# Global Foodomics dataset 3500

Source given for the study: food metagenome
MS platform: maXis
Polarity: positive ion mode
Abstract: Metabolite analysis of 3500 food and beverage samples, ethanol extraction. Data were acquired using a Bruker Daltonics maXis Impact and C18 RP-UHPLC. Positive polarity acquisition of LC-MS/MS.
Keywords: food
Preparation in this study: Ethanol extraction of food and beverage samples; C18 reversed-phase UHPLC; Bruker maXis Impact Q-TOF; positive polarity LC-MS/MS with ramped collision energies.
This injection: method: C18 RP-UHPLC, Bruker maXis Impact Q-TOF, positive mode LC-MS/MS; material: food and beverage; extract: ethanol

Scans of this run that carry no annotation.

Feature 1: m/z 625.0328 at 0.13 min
strong (>30%): 622.0289
medium (5-30%): 623.0317 540.0062
weak (<5%): 558.0162 477.9887

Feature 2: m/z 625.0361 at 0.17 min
strong (>30%): 622.0289
medium (5-30%): 623.0321 540.0058
weak (<5%): 477.9893

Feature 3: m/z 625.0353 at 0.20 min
strong (>30%): 622.0287
medium (5-30%): 623.0323 540.0065 477.9905
weak (<5%): 558.0172

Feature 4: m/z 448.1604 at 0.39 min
strong (>30%): 448.1614 402.1546 274.1074
medium (5-30%): 430.1498 403.1593 275.1124 215.0942 144.0642

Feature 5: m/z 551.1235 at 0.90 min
strong (>30%): 195.0873 163.0396
medium (5-30%): 429.0714 411.0613 393.0469 197.0927 196.0889 164.0436 145.0276 135.0438
weak (<5%): 237.0073 138.0655

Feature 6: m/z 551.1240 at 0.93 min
strong (>30%): 195.0884 163.0386
medium (5-30%): 548.1862 429.0706 393.0468 323.1151 229.1181 196.0954 164.0418 135.0476
weak (<5%): 411.0642 315.1097 267.0427 197.0919 194.0901 145.0307 138.0663

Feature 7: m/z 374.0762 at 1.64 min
strong (>30%): 267.0371 163.0389
medium (5-30%): 363.0619 255.0129 250.0296 249.0282 231.0170 215.0511 203.0236 185.0164 170.9929 164.0444 161.0110 145.0285 143.0007 135.0452 124.9897 117.0341

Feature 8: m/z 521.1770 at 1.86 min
strong (>30%): 167.0809
medium (5-30%): 521.1767 273.1250 168.0853 163.0386 139.0838
weak (<5%): 518.1813 493.1849 258.1074 195.0851 111.0925

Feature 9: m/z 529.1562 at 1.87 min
strong (>30%): 163.0387
medium (5-30%): 164.0417 135.0449 117.0321
weak (<5%): 177.0549

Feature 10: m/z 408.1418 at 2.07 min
strong (>30%): 241.0765 232.0718 217.0694 204.0623 195.0866
medium (5-30%): 320.1051 287.0648 273.0497 269.0567 235.0784 223.0675 210.0763 201.0733 196.0907 196.0487 195.0587 194.0808 175.0498 166.0451 153.0423 144.0376 138.0656

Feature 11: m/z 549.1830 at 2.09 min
strong (>30%): 195.0876
medium (5-30%): 196.0904 163.0390 138.0659

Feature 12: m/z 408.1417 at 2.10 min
strong (>30%): 320.1062 241.0767 232.0715 217.0700 195.0874
medium (5-30%): 287.0666 273.0506 269.0578 255.0381 235.0806 223.0673 210.0769 204.0620 196.0878 196.0481 194.0810 175.0492 166.0460 153.0424 149.0835 144.0376 138.0670

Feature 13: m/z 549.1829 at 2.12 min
strong (>30%): 195.0876
medium (5-30%): 196.0905 163.0390 138.0661

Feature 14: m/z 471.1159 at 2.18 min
strong (>30%): 195.0874 163.0390
medium (5-30%): 430.0770 429.0725 411.0584 315.0599 273.0277 267.0375 249.0296 231.0180 164.0408 145.0277 138.0561 135.0417 117.0345
weak (<5%): 447.0871 393.0502 351.0373 297.0470 255.0185 237.0049

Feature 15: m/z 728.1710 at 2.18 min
strong (>30%): 377.0846
medium (5-30%): 378.0880 163.0390
weak (<5%): 374.0764 195.0872

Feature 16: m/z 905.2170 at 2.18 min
strong (>30%): 551.1262 374.0756 195.0867 163.0398
medium (5-30%): 748.1457 747.1414 586.1183 585.1118 567.1030 552.1331 551.6246 517.1337 429.0692 411.0559 375.0766 283.0618 164.0434
weak (<5%): 749.1540 343.0807 325.0682 196.0878 138.0656

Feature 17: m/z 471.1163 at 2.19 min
strong (>30%): 195.0881 163.0385
medium (5-30%): 469.1625 429.0708 411.0587 387.0591 315.0606 273.0299 255.0150 249.0282 231.0161 213.0848 194.9971 164.0439 145.0312 143.0029 138.0568 135.0433 117.0338 84.9601
weak (<5%): 469.2260 369.0486

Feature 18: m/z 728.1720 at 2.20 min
strong (>30%): 377.0844
medium (5-30%): 378.0884 163.0386
weak (<5%): 374.0769 195.0898

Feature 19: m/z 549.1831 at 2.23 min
strong (>30%): 195.0877 163.0390
medium (5-30%): 196.0907 138.0657

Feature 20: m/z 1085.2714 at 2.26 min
strong (>30%): 377.0847
medium (5-30%): 747.1435 378.0881 163.0392

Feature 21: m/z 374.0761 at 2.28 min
strong (>30%): 163.0393
medium (5-30%): 273.0265 255.0171 237.0069 218.9974 195.0866 164.0441 161.0120 145.0283 136.0469 135.0439 124.9906 117.0346
weak (<5%): 177.0552

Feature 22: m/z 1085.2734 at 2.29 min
strong (>30%): 377.0846
medium (5-30%): 747.1445 378.0870 163.0395

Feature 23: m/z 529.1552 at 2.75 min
strong (>30%): 195.0874 163.0389
medium (5-30%): 196.0908 164.0414 145.0287 138.0641 135.0437
weak (<5%): 165.0468

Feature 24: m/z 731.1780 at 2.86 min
strong (>30%): 731.1799 713.1691
medium (5-30%): 729.2619 728.2568 714.1755 695.1541 686.1760 685.1833 558.1291 557.1187 540.1161 539.1155 283.0614 195.0856 163.0400

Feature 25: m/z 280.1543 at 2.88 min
strong (>30%): 221.0821 177.0540 145.0276
medium (5-30%): 278.1055 233.1704 223.0871 222.0837 206.0573 178.0589 149.0609 148.0770 117.0339
weak (<5%): 146.0305 120.0802

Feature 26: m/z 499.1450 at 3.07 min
strong (>30%): 163.0398
medium (5-30%): 497.2217 497.1891 496.2028 327.1319 325.1137 195.0863 164.0394 145.0267 135.0441
weak (<5%): 496.1698 290.1029 166.0867 161.0637 156.0658

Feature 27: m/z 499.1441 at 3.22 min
strong (>30%): 163.0387
medium (5-30%): 497.2379 497.1642 496.1944 338.1010 328.1482 326.1015 325.1161 321.0860 307.0753 283.0591 245.0850 198.0873 195.0828 177.0542 165.0532 164.0412 153.0652 147.0691 145.0281 135.0440 111.0439

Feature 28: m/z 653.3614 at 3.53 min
strong (>30%): 369.1767 351.1678 341.1812 323.1719 172.1070
medium (5-30%): 651.2703 651.2034 650.2266 483.2638 482.2596 455.2686 454.2695 373.1732 370.1779 342.1852 285.1957 270.1094 195.0862 177.0539 163.0416 155.0822 72.0824

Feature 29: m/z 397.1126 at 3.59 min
strong (>30%): 163.0391
medium (5-30%): 395.1605 164.0429 145.0272 135.0436 117.0334
weak (<5%): 394.1641 255.1090

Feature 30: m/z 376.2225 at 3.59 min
strong (>30%): 233.1658
medium (5-30%): 376.2220 374.1751 374.1296 279.1683 255.1043 235.1446 234.1676 204.1020 177.0547 148.0731 122.0948 121.0874
weak (<5%): 297.1137 286.1447 231.0756 202.0880 200.0686 196.1076 189.0642 140.1087 127.0410

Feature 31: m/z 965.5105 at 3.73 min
strong (>30%): 303.1959 285.1849
medium (5-30%): 304.1990 286.1884 239.1801
weak (<5%): 163.0605 145.0498

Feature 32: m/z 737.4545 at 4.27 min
strong (>30%): 737.4581 338.2430 239.1749 211.1806 98.0972
medium (5-30%): 735.4457 735.3651 735.3333 735.2774 734.3295 734.2835 734.2423 607.3638 606.3631 578.3619 395.2654 339.2481 310.2480 245.1136 184.1098 163.0401 99.0996

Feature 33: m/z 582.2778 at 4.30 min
strong (>30%): 407.2292 225.1239 197.1288 183.1123
medium (5-30%): 582.2791 580.2993 580.2433 580.1832 579.2900 579.2308 536.2751 452.2489 408.2290 358.1607 340.1470 312.1554 296.1972 226.1251 211.1081 198.1296 163.0388 86.0971

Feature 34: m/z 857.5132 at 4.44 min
strong (>30%): 857.5119
medium (5-30%): 855.4926 855.4329 855.3508 854.3943 613.3405 163.0385
weak (<5%): 854.3173 744.4250 476.2137 453.1890 431.1839 373.1458 368.1324 328.1218 320.1606 318.1493 294.1764 294.1500 267.1285 205.0945 188.0677

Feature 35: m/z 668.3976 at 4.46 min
strong (>30%): 538.2885 425.2030 397.2080 312.1189
medium (5-30%): 539.2901 510.2920 426.2059 398.2083 313.1203 284.1260 227.1761 199.1811 163.0389 86.0975
weak (<5%): 666.2623 241.0813

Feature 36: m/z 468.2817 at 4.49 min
strong (>30%): 172.1082
medium (5-30%): 466.2169 465.1679 448.1825 195.0866 173.1126 163.0383 156.1042 155.0824 127.0856 86.0971 70.0679
weak (<5%): 465.2020 211.1453 209.0881 183.1458 177.0530 169.1690 136.0796

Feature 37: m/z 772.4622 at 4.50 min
strong (>30%): 772.4614
medium (5-30%): 770.4881 770.3926 770.3231 770.2683 769.3502 769.2940 754.2817 659.3747 490.2575 415.1540 404.1103 355.1167 329.1699 289.1582 245.0806 243.1381 239.1139 177.0563 163.0395 136.0756 110.0723

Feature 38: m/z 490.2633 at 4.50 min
strong (>30%): 490.2633 329.1742 147.0435
medium (5-30%): 392.2156 330.1776 311.1635 307.1743 293.1525 161.0595 149.0592 148.0466
weak (<5%): 312.1664 237.1243

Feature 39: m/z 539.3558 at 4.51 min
strong (>30%): 409.2461 381.2501 296.1613 86.0975
medium (5-30%): 537.2188 410.2489 382.2551 297.1636 268.1651 227.1755 199.1792 183.0756 155.0824 131.1187 87.0995

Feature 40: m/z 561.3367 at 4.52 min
strong (>30%): 561.3364
medium (5-30%): 559.2794 559.2510 559.2058 558.2645 558.2147 392.2193 380.2152 261.1228 233.1280 197.1275 163.0398 147.0452 137.0603 135.0424 120.0818
weak (<5%): 543.1527 501.1935 267.1324 234.1872 207.1143 86.0971

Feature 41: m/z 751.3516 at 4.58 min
strong (>30%): 751.3504
medium (5-30%): 749.2694 748.4168 748.3491 748.2423 449.1684 163.0403 120.0824
weak (<5%): 537.2191 472.2190 445.1848 431.1489 408.2273 329.1727 306.1540 295.1678 261.0728 245.1168 227.0985 226.1187 194.1237 166.1210

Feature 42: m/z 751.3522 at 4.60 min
strong (>30%): 751.3509
weak (<5%): 749.4152 749.3060 748.4194 748.3523 748.2903 748.2372 623.2756 465.1488 449.1664 431.1460 395.2335 393.1653 384.1625 347.0943 306.1040 247.1163 229.1055 163.0408 145.0476 127.0399 120.0809

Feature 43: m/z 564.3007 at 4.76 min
strong (>30%): 562.3171 245.1129 207.1128 151.1245
medium (5-30%): 562.2769 562.2001 561.3375 561.2677 449.2371 359.2020 358.1953 336.1491 329.1676 246.1109 208.1120 195.0866 183.1484 166.0872 164.0407 163.0356 136.0764 120.0815

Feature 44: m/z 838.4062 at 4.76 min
strong (>30%): 696.3695 472.2539 409.2427 359.1715 338.2061
medium (5-30%): 836.3333 835.3337 697.3770 614.2947 549.3009 501.2103 473.2594 410.2484 387.1629 360.1745 358.1468 339.2133 256.0834 240.0997 212.1028 163.0406 86.0984

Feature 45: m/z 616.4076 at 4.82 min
strong (>30%): 616.4047 558.0119 540.0029 386.2419 273.1576 245.1665 98.0975
medium (5-30%): 614.2442 614.2051 613.2559 613.2237 595.2003 485.3111 477.9841 475.9932 455.9859 413.9792 244.0968 211.1445 163.0395 159.0904 136.0753

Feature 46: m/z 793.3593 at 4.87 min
strong (>30%): 793.3594
medium (5-30%): 791.3960 791.3334 791.2540 790.3571 790.2750 790.2299 568.2653 472.1667 366.1458 211.1434 183.1532 173.0971 136.0780 120.0803
weak (<5%): 338.1403 329.1673

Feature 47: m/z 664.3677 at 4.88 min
strong (>30%): 451.2914 423.2964 338.2082 86.0973
medium (5-30%): 664.3722 551.3616 550.3598 522.3613 452.2950 424.2999 339.2097 311.2178 310.2115 227.1733 215.1373 199.1800 185.1649 116.0707
weak (<5%): 453.2988 213.1602

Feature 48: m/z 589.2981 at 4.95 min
strong (>30%): 589.2963
medium (5-30%): 587.2885 587.2363 329.1736 287.1083 120.0809
weak (<5%): 587.3505 587.1640 586.2587 558.0133 443.2027 273.1060 226.1204 211.1464 207.1092 200.1050 195.0885 191.0736 187.1075 162.0938 137.0636 86.0967

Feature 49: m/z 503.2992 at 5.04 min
strong (>30%): 257.1497 186.1127 158.1177
medium (5-30%): 501.2356 501.1918 500.2172 437.1857 401.1711 245.1861 187.1161 185.1306 165.0658 163.0394 159.1224 157.1345 86.0978
weak (<5%): 258.1572 244.0984 203.0773 188.0699 152.1124 137.0598

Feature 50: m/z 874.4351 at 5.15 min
strong (>30%): 390.1658
medium (5-30%): 872.3847 872.3079 871.5054 871.4314 871.3865 871.3387 503.2453 485.2821 440.3372 439.3250 411.3359 391.1722 372.1852 344.1631 326.2431 320.1608 263.1368 213.1603 163.0367 120.0791 86.0973

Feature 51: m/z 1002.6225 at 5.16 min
strong (>30%): 1002.6234
weak (<5%): 1000.4976 999.4414 985.6169 984.6169 889.5361 758.4401 688.4109 663.4027 592.3663 588.3428 574.3513 493.3010 487.2934 475.2896 392.2559 364.2603 293.1857 265.1918 180.1009 163.0405 152.1103

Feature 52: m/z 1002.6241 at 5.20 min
strong (>30%): 1002.6244
weak (<5%): 1000.4659 985.6235 761.4557 760.4648 689.4258 672.4152 671.4111 590.3566 588.3360 572.3427 524.2410 515.1818 490.3151 489.3033 487.2906 393.2550 390.2434 310.2145 293.1851 183.1465 177.0546

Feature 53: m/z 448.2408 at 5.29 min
strong (>30%): 448.2360 221.1290 163.0390
medium (5-30%): 351.1909 266.1819 222.1338 207.1144 179.1150 165.1404

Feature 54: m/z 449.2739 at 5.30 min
strong (>30%): 449.2734 221.1279
medium (5-30%): 447.2605 447.1942 447.1500 266.1821 226.0898 222.1340 193.1292 165.1382 137.0611 116.0698

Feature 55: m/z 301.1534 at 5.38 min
strong (>30%): 153.1017
medium (5-30%): 301.1555 257.1663 255.1454 228.1293 227.1543 152.0954 148.0527 137.0693 131.0469 124.0640 123.0536 109.0769 105.0698 103.0552
weak (<5%): 217.0937 183.1193 154.1033 145.1017 121.0621

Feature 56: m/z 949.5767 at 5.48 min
strong (>30%): 949.5760
medium (5-30%): 947.4893 632.4288 630.4203 519.3574 406.2696 320.1601 263.1725
weak (<5%): 947.4292 946.4540 802.5076 602.4334 177.0521 163.0374

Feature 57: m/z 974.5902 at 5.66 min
strong (>30%): 974.5880
weak (<5%): 971.4098 861.4980 235.1057

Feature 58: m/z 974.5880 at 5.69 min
strong (>30%): 974.5906
weak (<5%): 972.5023 861.5004 195.0853

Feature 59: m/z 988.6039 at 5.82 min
strong (>30%): 988.6049
weak (<5%): 875.5645 553.3539

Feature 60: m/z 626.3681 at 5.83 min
strong (>30%): 623.0312
medium (5-30%): 624.0323 622.0258 559.0173 541.0087

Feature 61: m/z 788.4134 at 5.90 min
strong (>30%): 788.4142
medium (5-30%): 717.3715
weak (<5%): 786.3604 718.3743 136.0766

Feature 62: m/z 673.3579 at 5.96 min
strong (>30%): 673.3560
medium (5-30%): 442.2319 371.1691 329.1281
weak (<5%): 670.3391 207.0619

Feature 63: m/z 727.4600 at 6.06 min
strong (>30%): 483.2810 412.2442 394.2331 313.1761
medium (5-30%): 596.3636 484.2840 413.2468 395.2363 384.2490 366.2363 314.1794 295.1657 285.1823 245.1867 185.1271 157.1329 86.0972 72.0818
weak (<5%): 296.1699 171.1129
